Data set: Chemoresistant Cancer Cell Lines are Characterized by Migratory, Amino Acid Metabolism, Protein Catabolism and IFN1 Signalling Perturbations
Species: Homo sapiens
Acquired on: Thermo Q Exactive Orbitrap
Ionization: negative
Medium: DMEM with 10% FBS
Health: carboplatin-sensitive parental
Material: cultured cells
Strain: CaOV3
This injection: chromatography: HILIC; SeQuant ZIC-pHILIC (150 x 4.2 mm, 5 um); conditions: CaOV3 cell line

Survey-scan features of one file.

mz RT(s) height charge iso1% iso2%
403.798 632 5.2e6 - - -
218.067 633 3.3e7 1 10 -
279.059 633 1.2e7 - - -
128.025 633 2.7e7 - - -
90.028 633 2.4e7 - - -
128.056 633 6.2e6 - - -
257.077 634 3.2e8 1 12 2
316.864 634 2.0e7 1 7 39
407.794 634 5.7e6 - - -
128.035 635 3.8e9 1 6 1
314.866 635 1.5e7 1 8 -
405.796 636 8.9e6 - - -
128.026 637 2.7e7 1 5 -
128.051 637 2.5e7 - - -
129.032 637 1.3e7 - - -
128.018 638 1.7e7 - - -
128.054 638 9.6e6 - - -
128.048 642 1.6e7 - - -
407.166 643 1.5e7 1 18 -
221.800 644 2.4e7 - - -
225.795 644 2.0e7 - - -
128.051 646 1.4e7 - - -
320.043 647 6.3e6 1 29 46
245.114 647 5.4e6 - - -
130.087 648 5.0e8 1 7 -
318.999 648 1.3e7 1 17 46
128.027 650 1.6e7 - - -
128.018 650 1.4e7 - - -
225.933 652 1.7e7 - - -
223.798 653 3.5e7 - - -
146.046 659 7.6e7 1 5 -
365.135 659 9.1e6 1 22 -
296.762 661 1.7e7 - - -
383.697 661 7.7e6 - - -
385.695 661 6.5e6 1 7 45
144.030 664 1.0e7 1 10 -
278.124 669 4.3e7 1 12 2
148.043 670 1.3e8 1 5 5
189.040 678 1.5e7 1 9 -
203.082 681 1.3e8 1 12 1
407.171 681 6.7e6 1 32 6
176.002 681 9.7e6 1 5 5
145.069 684 5.9e6 - - -
207.830 690 1.5e7 - - -
145.072 690 1.1e7 - - -
292.766 691 1.5e7 - - -
294.764 691 2.6e7 1 4 -
205.832 694 3.9e7 - - -
203.834 694 3.3e7 - - -
144.171 697 6.9e6 - - -
145.938 697 6.9e6 - - -
145.027 698 7.4e6 - - -
145.070 699 1.3e7 - - -
151.026 701 8.0e6 - - -
121.050 705 1.0e7 - - -
145.070 709 2.7e7 - - -
145.035 709 2.1e7 - - -
145.027 709 1.4e7 - - -
144.170 710 8.2e6 - - -
145.937 710 8.0e6 - - -
145.062 711 2.7e7 - - -
147.054 711 3.3e7 - - -
422.811 711 6.1e6 - - -
335.877 711 6.0e6 - - -
145.060 713 2.6e7 - - -
145.066 713 2.2e7 - - -
145.031 713 1.6e7 1 7 -
331.881 713 1.0e7 - - -
127.040 713 5.1e6 - - -
145.050 715 3.9e9 1 7 -
101.060 715 3.9e7 - - -
333.879 716 1.4e7 1 11 -
514.323 716 1.2e7 1 28 -
145.038 717 2.5e7 - - -
167.032 718 6.2e6 - - -
296.073 721 5.3e6 - - -
223.798 726 3.7e7 - - -
221.800 726 2.4e7 - - -
225.795 726 2.0e7 - - -
136.863 727 1.1e7 - - -
116.071 728 3.4e8 1 6 1
132.868 728 2.9e7 - - -
233.077 728 9.9e6 1 7 -
134.865 730 3.2e7 - - -
114.901 731 6.3e6 - - -
89.024 735 5.8e7 - - -
312.730 740 9.5e6 - - -
114.056 745 3.7e7 1 6 -
100.985 745 7.4e6 - - -
214.832 752 7.9e6 - - -
314.728 752 7.4e6 - - -
212.834 752 7.1e6 - - -
232.763 752 7.0e6 - - -
383.697 752 6.2e6 - - -
310.733 752 5.4e6 - - -
385.695 752 5.4e6 - - -
100.985 757 1.1e7 - - -
135.030 763 1.7e7 1 5 -
572.079 766 5.8e6 1 19 -
180.066 769 2.7e8 1 10 1
202.048 769 5.1e7 1 10 -
405.103 769 1.1e7 1 21 -
145.069 769 2.3e7 - - -
342.119 769 2.2e7 1 21 4
383.122 769 1.9e7 1 23 6
145.073 771 1.6e7 - - -
145.031 771 1.5e7 - - -
242.041 772 1.7e7 1 10 -
145.060 773 2.9e7 - - -
348.106 773 1.3e7 1 17 -
370.087 773 6.7e6 - - -
145.025 774 6.2e6 - - -
101.060 775 4.1e7 1 8 -
127.040 775 5.2e6 - - -
145.050 776 4.3e9 1 7 1
229.032 776 1.3e7 - - -
313.090 776 1.2e7 1 14 -
308.012 776 1.0e7 1 14 -
167.032 777 4.3e7 1 8 -
207.025 777 1.3e7 - - -
335.877 777 5.3e6 - - -
333.879 778 1.1e7 - - -
331.881 779 8.6e6 - - -
144.171 779 5.3e6 - - -
145.938 779 5.2e6 - - -
272.996 779 6.9e6 - - -
242.948 779 5.2e6 - - -
89.024 780 4.5e7 - - -
145.027 780 9.2e6 - - -
326.091 783 6.3e6 1 15 -
134.865 793 1.3e7 - - -
245.043 795 6.6e6 1 7 -
100.985 799 3.1e7 - - -
89.024 804 4.5e7 - - -
89.024 808 4.4e7 - - -
164.038 810 7.9e6 - - -
135.030 814 9.8e7 1 4 1
153.017 814 1.2e7 - - -
367.104 814 8.7e6 1 15 -
89.024 816 4.4e7 - - -
315.093 816 1.1e7 1 13 4
179.056 817 2.9e7 1 7 1
250.093 819 1.7e7 1 11 2
302.085 819 1.7e7 1 12 3
280.103 820 8.8e7 1 12 -
379.085 825 5.1e6 2 34 -
100.985 826 3.7e7 - - -
308.098 828 3.3e7 1 12 2
330.080 828 9.6e6 1 16 -
662.101 829 7.2e6 1 25 7
318.095 831 3.9e7 1 12 3
192.988 831 7.8e6 - - -
424.059 831 6.8e6 1 14 -
340.077 831 6.6e6 1 14 -
446.041 831 6.5e6 1 13 -
171.006 832 1.1e7 - - -
402.077 832 6.2e6 - - -
100.985 836 4.2e7 - - -
181.071 838 5.3e7 1 7 1
203.053 838 6.6e6 1 7 -
165.040 846 7.1e6 - - -
329.096 848 3.0e7 1 13 3
351.078 848 1.5e7 1 14 -
457.042 848 1.3e7 1 14 -
391.070 848 7.7e6 1 15 -
413.078 848 5.2e6 1 18 -
307.114 849 1.1e8 1 13 2
435.060 849 7.4e6 1 15 -
366.108 849 5.5e6 - - -
140.978 850 9.5e6 - - -
541.024 850 7.0e6 1 16 -
367.105 851 2.3e7 1 15 3
162.960 854 6.1e7 - - -
100.985 854 4.7e7 1 2 -
144.975 854 3.5e7 - - -
166.957 854 3.2e7 - - -
184.968 854 3.2e7 1 3 -
347.885 854 2.3e7 1 6 -
367.881 854 1.6e7 1 7 -
268.924 854 9.5e6 - - -
188.939 855 8.7e7 1 3 -
400.867 855 6.6e7 1 5 -
206.950 855 2.7e7 1 3 -
312.914 855 1.9e7 1 5 3
272.921 855 1.6e7 - - -
484.849 855 1.3e7 1 7 -
334.896 856 5.4e7 - - -
440.859 856 1.7e7 1 7 6
612.795 856 1.6e7 - - -
824.724 856 9.0e6 1 10 -
546.821 856 6.8e6 - - -
228.931 857 1.0e8 - - -
294.903 857 6.9e7 1 4 -
122.967 857 3.4e7 - - -
506.831 857 1.9e7 1 6 -
378.885 858 9.9e6 - - -
440.886 858 7.4e6 - - -
221.800 858 1.2e7 - - -
356.903 858 8.2e6 - - -
282.065 858 8.2e6 - - -
223.798 859 1.8e7 - - -
125.900 859 1.6e7 1 2 23
225.796 859 1.1e7 - - -
123.902 862 2.4e7 - - -
130.062 862 1.0e7 1 6 -
258.008 862 6.9e6 - - -
192.036 862 5.4e6 - - -
134.865 863 6.2e7 - - -
132.868 863 5.3e7 - - -
136.863 863 2.1e7 - - -
152.044 864 6.5e6 - - -
89.024 865 3.2e7 - - -
330.963 867 5.3e6 - - -
188.056 868 1.3e7 1 8 -
179.056 868 7.6e7 - - -
89.024 868 3.3e7 - - -
201.038 868 1.3e7 1 7 -
119.035 868 1.3e7 - - -
101.024 868 1.0e7 1 5 -
153.017 868 1.0e7 - - -
112.985 868 8.5e6 - - -
245.027 868 6.0e6 1 8 -
359.119 869 2.3e7 1 15 -
141.017 869 2.2e7 1 5 -
143.035 869 7.5e6 - - -
113.024 870 1.3e7 - - -
154.062 871 1.2e7 1 8 -
381.101 871 6.6e6 1 18 -
180.059 871 5.2e6 - - -
92.928 874 1.1e7 - - -
116.972 874 7.1e6 - - -
161.045 875 2.1e7 1 8 -
246.898 878 1.4e7 - - -
180.926 879 2.1e7 - - -
286.890 879 9.1e6 - - -
266.088 879 9.7e6 1 13 -
352.862 880 5.7e6 - - -
92.928 882 2.1e7 - - -
236.077 882 1.1e7 1 11 -
118.051 883 5.9e7 1 4 -
182.923 883 7.2e6 - - -
298.114 884 2.2e7 1 11 3
88.040 884 7.9e6 - - -
176.009 885 8.7e6 - - -
304.856 885 5.5e6 - - -
94.925 889 2.3e7 - - -
306.076 891 6.3e7 1 12 4
328.058 891 1.7e7 1 11 5
386.016 891 9.7e6 1 15 38
168.836 891 8.6e6 - - -
170.833 892 1.2e7 1 7 74
443.975 892 5.4e6 - - -
89.024 893 2.3e7 - - -
240.882 894 6.5e6 - - -
237.014 900 5.5e6 - - -
215.032 901 5.1e8 1 7 33
468.128 902 6.2e6 1 23 -
174.040 903 2.0e8 1 7 1
94.925 905 3.6e7 - - -
325.125 906 8.4e6 1 16 -
145.062 908 1.2e8 1 6 1
203.020 908 2.8e7 1 6 29
260.979 908 1.2e7 1 7 59
167.043 908 9.7e6 - - -
318.937 908 7.0e6 1 7 93
225.002 908 6.9e6 1 7 35
378.893 908 5.7e6 - - -
181.038 908 7.2e6 - - -
131.035 909 1.8e7 1 5 -
94.925 910 3.6e7 - - -
92.928 913 5.1e7 - - -
146.046 914 1.1e8 1 6 1
168.028 914 1.4e7 1 6 -
158.944 914 7.0e6 - - -
198.892 915 2.2e7 - - -
204.004 915 2.1e7 - - -
200.889 915 1.5e7 - - -
238.885 915 1.0e7 - - -
140.933 915 8.7e6 - - -
206.001 915 7.6e6 - - -
94.925 916 4.5e7 - - -
258.847 916 1.5e7 - - -
256.851 916 1.4e7 - - -
225.986 916 1.2e7 1 5 32
283.945 916 7.8e6 - - -
286.060 916 6.6e6 1 13 -
132.920 917 2.0e7 - - -
118.951 917 1.2e7 - - -
334.843 917 6.2e6 - - -
341.903 917 5.6e6 - - -
316.806 917 5.6e6 - - -
194.873 917 5.5e6 - - -
134.917 918 1.5e7 - - -
96.922 919 1.2e7 - - -
92.928 921 9.8e7 - - -
442.676 923 8.0e6 - - -
92.928 924 1.1e8 - - -
94.925 924 7.7e7 - - -
150.886 924 5.4e7 - - -
328.756 924 1.5e7 - - -
384.717 924 1.1e7 - - -
444.673 924 8.8e6 - - -
560.590 925 7.8e6 1 16 89
500.634 925 7.6e6 1 22 -
326.759 926 1.9e7 - - -
96.922 926 1.4e7 - - -
324.762 926 9.9e6 - - -
502.631 926 9.7e6 1 21 74
330.753 926 6.6e6 - - -
446.670 926 5.6e6 - - -
388.711 926 5.2e6 - - -
152.883 927 5.0e7 - - -
268.800 927 4.9e7 - - -
270.797 927 3.4e7 - - -
266.803 927 3.1e7 - - -
212.839 927 1.8e7 - - -
154.880 927 1.8e7 - - -
272.795 927 1.1e7 - - -
386.714 927 1.0e7 - - -
558.593 927 5.5e6 1 15 -
132.030 929 6.3e6 1 7 -
208.845 931 2.7e7 - - -
146.983 932 2.3e7 1 4 -
216.881 932 6.4e6 - - -
210.842 933 3.6e7 - - -
148.980 936 7.6e6 - - -
125.001 937 3.9e7 - - -
214.884 937 1.9e7 - - -
126.998 937 1.4e7 1 4 -
129.055 937 1.0e7 - - -
112.985 937 5.4e6 - - -
212.887 938 1.9e7 - - -
332.845 939 6.5e6 - - -
192.876 939 1.6e7 - - -
334.842 939 8.4e6 - - -
250.834 940 3.2e7 - - -
248.837 940 2.4e7 - - -
190.879 940 1.7e7 - - -
252.831 940 1.5e7 - - -
308.793 940 9.3e6 - - -
237.126 940 6.7e6 1 13 -
310.790 940 6.4e6 - - -
306.796 940 6.0e6 - - -
96.970 941 6.2e7 1 1 40
128.035 941 1.2e7 - - -
194.873 941 5.4e6 - - -
256.850 942 1.6e7 - - -
258.847 942 1.6e7 - - -
316.806 942 6.1e6 - - -
260.844 942 5.5e6 - - -
198.892 943 2.2e7 - - -
200.889 943 1.4e7 - - -
145.050 944 1.4e8 1 7 1
238.884 944 1.3e7 - - -
240.881 944 7.9e6 - - -
304.856 944 6.9e6 - - -
181.966 944 6.0e6 - - -
134.865 945 6.4e7 - - -
132.868 945 5.7e7 - - -
180.926 945 2.7e7 - - -
100.985 945 2.7e7 - - -
147.030 945 2.2e7 1 6 -
136.863 945 2.2e7 - - -
170.833 945 1.5e7 1 6 79
168.836 945 1.0e7 - - -
140.933 945 9.4e6 - - -
158.944 945 7.4e6 - - -
174.828 945 5.3e6 - - -
246.897 946 2.1e7 1 3 29
286.890 946 1.3e7 - - -
352.861 946 9.4e6 1 8 34
182.923 946 8.2e6 - - -
458.826 946 5.2e6 - - -
392.854 946 5.1e6 - - -
117.019 948 4.9e7 1 5 -
506.831 948 8.4e6 1 6 -
294.903 949 3.4e7 1 4 -
334.895 949 2.5e7 1 4 3
122.967 949 2.5e7 - - -
400.867 949 2.4e7 1 6 3
129.017 949 1.2e7 1 4 -
440.859 949 7.9e6 - - -
612.795 949 7.4e6 - - -
234.981 949 6.0e6 - - -
89.024 950 2.0e8 1 4 -
124.007 950 8.3e7 1 2 5
228.931 950 6.0e7 1 3 1
100.985 950 3.4e7 1 2 -
166.957 950 2.3e7 1 4 -
312.914 950 9.6e6 1 6 4
272.921 950 9.4e6 1 5 -
269.964 950 8.7e6 - - -
335.935 950 6.9e6 1 8 -
268.924 950 5.8e6 - - -
173.006 950 5.5e6 - - -
188.939 950 5.2e7 - - -
144.975 950 2.2e7 - - -
206.949 950 1.7e7 1 4 -
347.885 950 6.1e6 1 6 -
123.902 951 2.2e7 - - -
